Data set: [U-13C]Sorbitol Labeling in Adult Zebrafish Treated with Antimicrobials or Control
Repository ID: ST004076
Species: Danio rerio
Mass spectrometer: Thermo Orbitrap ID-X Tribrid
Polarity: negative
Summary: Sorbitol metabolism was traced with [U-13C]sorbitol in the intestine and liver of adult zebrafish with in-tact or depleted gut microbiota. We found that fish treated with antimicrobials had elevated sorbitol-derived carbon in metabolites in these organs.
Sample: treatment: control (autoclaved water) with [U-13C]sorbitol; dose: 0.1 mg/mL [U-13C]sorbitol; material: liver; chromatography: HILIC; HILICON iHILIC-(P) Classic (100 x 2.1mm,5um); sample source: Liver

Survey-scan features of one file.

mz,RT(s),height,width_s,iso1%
146.969,257,5.3e3,17,-
187.024,257,3.6e3,8,-
82.041,257,3.0e3,4,-
143.991,259,1.3e4,13,-
316.921,259,5.0e3,14,-
99.045,259,3.1e3,13,-
273.076,259,5.9e3,13,-
254.023,259,4.1e3,18,-
237.008,259,3.8e3,23,-
124.984,260,8.2e4,8,-
89.025,260,5.7e4,7,-
225.926,260,8.6e3,11,-
162.982,260,3.5e4,8,-
244.897,260,3.5e3,10,-
356.171,260,2.9e3,19,-
236.005,261,1.0e5,20,2
209.949,261,3.5e4,10,9
243.899,261,4.1e3,10,-
162.940,262,8.6e3,11,-
177.908,262,3.0e3,11,-
328.100,262,2.9e3,10,-
200.052,262,2.8e3,10,-
161.913,262,1.6e4,10,-
231.943,262,1.5e4,14,-
146.968,262,8.7e3,13,7
96.970,262,3.0e3,9,-
147.066,263,1.4e4,14,-
166.018,264,5.6e3,2,-
82.041,265,5.6e3,25,-
221.030,266,2.9e3,11,-
99.009,267,1.3e4,8,-
111.009,268,4.3e3,4,-
254.024,268,4.0e3,11,-
142.998,268,3.2e3,21,-
98.025,268,3.1e3,6,-
117.020,268,3.4e3,4,-
158.082,270,2.8e3,12,-
121.031,270,2.8e3,9,-
253.031,271,7.7e3,27,-
250.995,271,3.6e3,7,-
96.970,271,2.8e3,6,-
185.043,272,6.4e3,10,-
281.099,272,6.8e3,21,9
119.947,272,3.5e3,8,-
114.936,273,8.7e3,4,-
88.040,273,6.6e3,92,-
147.030,273,4.7e3,6,-
226.997,274,4.5e4,13,5
130.051,274,3.7e3,14,-
83.025,275,8.8e3,4,-
127.001,275,2.9e3,14,-
120.038,277,1.9e4,14,-
114.936,277,1.1e4,8,-
263.023,277,4.2e3,10,-
76.970,277,3.1e3,18,-
179.067,277,5.7e3,21,-
256.238,277,3.1e3,7,-
214.022,278,1.7e4,8,-
116.928,278,3.1e3,14,-
173.423,278,3.1e3,9,-
152.023,278,3.7e3,6,-
218.103,279,4.1e4,9,-
111.009,279,9.0e3,22,-
147.030,279,6.7e3,7,-
133.051,279,3.5e3,16,-
152.048,280,1.1e4,10,-
190.035,280,4.4e3,19,-
178.072,280,3.9e3,9,-
162.077,280,3.3e3,8,-
176.097,280,1.1e4,10,-
135.029,280,3.8e3,4,-
117.056,281,5.0e3,9,-
176.099,281,4.5e3,10,-
226.012,281,3.3e3,22,-
143.035,281,1.1e5,10,3
165.019,281,1.7e4,8,5
180.030,281,7.5e3,12,-
99.020,281,3.9e3,8,-
154.045,281,3.6e3,8,-
102.056,282,5.6e4,9,2
75.009,282,3.8e3,8,-
99.009,283,2.9e4,20,-
99.045,283,1.0e4,9,-
173.009,283,7.3e3,18,-
210.044,283,5.7e3,10,-
219.106,283,2.9e3,10,-
129.019,283,2.3e4,5,-
142.999,284,5.1e3,5,-
88.041,284,3.7e3,13,-
176.088,285,5.4e3,6,-
206.103,286,1.0e4,7,-
281.051,286,8.2e3,13,-
71.014,286,4.2e3,22,-
293.178,286,4.5e3,5,-
208.986,288,4.5e3,34,-
384.153,288,8.9e3,7,15
206.105,288,4.7e3,4,23
102.057,288,4.1e3,6,-
267.065,288,4.1e3,6,-
142.999,288,3.9e3,11,-
179.058,288,3.5e3,10,-
267.083,289,5.6e3,10,16
171.027,289,1.5e4,16,-
357.106,289,7.4e3,8,17
135.031,289,5.2e3,9,-
187.043,290,8.2e3,14,15
201.038,290,6.3e3,11,-
165.021,290,4.7e3,8,-
186.045,290,4.1e3,10,-
268.071,290,3.2e3,11,-
263.041,290,2.8e3,11,-
87.009,291,1.6e4,16,-
228.995,291,7.1e3,18,-
270.104,291,3.4e3,8,-
123.903,292,4.2e3,3,-
349.077,292,2.8e3,9,-
171.029,292,7.9e3,11,7
89.009,292,3.9e3,7,-
330.069,292,3.8e3,13,-
129.020,293,9.3e3,8,-
89.029,293,5.9e3,4,-
179.056,293,5.5e3,11,-
89.040,293,3.5e3,7,-
145.016,293,3.4e3,5,-
89.011,293,3.3e3,8,-
262.132,294,4.1e3,4,-
253.031,294,3.0e3,25,-
303.050,294,3.0e3,11,-
89.033,294,2.8e3,11,-
187.042,294,1.8e4,13,-
164.073,294,3.6e3,3,-
201.040,294,3.5e3,11,-
89.032,294,3.5e3,12,-
89.016,294,3.3e3,6,-
173.424,295,3.0e3,18,-
262.130,295,5.5e3,13,-
146.967,295,3.8e3,6,-
202.110,297,6.9e3,10,16
157.125,297,6.1e3,15,-
218.140,297,2.8e3,7,-
176.094,297,1.1e4,4,-
89.026,298,1.0e5,6,-
202.108,298,1.1e4,14,10
369.068,298,3.8e3,10,-
73.030,299,7.5e4,6,-
158.119,299,2.0e4,10,-
101.025,299,4.2e3,22,-
173.009,300,3.4e3,16,-
88.004,300,3.1e3,18,-
147.031,300,3.0e3,5,-
112.052,300,5.9e3,7,-
248.975,300,3.7e3,8,-
262.132,300,3.2e3,5,-
127.004,301,9.4e4,7,2
94.981,301,3.7e4,26,-
146.018,301,6.1e3,10,13
73.030,303,7.5e4,5,1
236.007,303,5.5e3,18,-
255.019,303,4.0e3,25,-
178.044,303,3.8e3,8,-
142.021,303,3.7e3,13,-
262.018,303,3.2e3,11,-
243.011,303,3.1e3,9,-
160.062,303,2.9e4,9,6
89.026,303,2.4e4,16,-
106.041,303,3.1e3,4,-
74.025,303,2.8e3,16,-
120.038,304,1.4e4,6,-
236.005,304,7.8e3,34,-
147.045,304,4.2e3,7,14
254.016,304,9.1e4,21,-
125.900,304,1.5e4,10,-
147.045,304,4.0e3,5,15
73.030,305,6.6e4,4,-
88.041,305,4.2e3,7,-
116.072,305,3.7e3,10,-
212.092,306,3.9e3,5,-
212.090,306,5.2e3,10,-
73.030,307,5.5e4,3,-
114.936,307,9.4e3,5,-
99.009,307,4.8e3,11,-
136.892,307,3.4e3,29,-
151.044,307,3.0e3,4,-
226.075,307,3.0e3,10,-
133.050,307,2.8e3,11,-
169.062,308,4.1e3,8,-
146.969,308,2.9e3,7,-
187.041,309,3.1e3,5,-
180.031,309,3.0e3,13,-
134.895,309,1.4e4,22,-
123.902,310,5.5e4,14,-
151.040,310,1.4e4,8,9
283.078,310,1.3e4,14,-
68.996,310,3.0e4,23,-
83.025,310,1.2e4,19,-
134.865,310,5.4e3,22,-
136.863,311,3.5e3,7,-
162.982,312,3.4e4,14,-
141.019,312,8.1e3,13,-
121.039,312,4.2e3,28,-
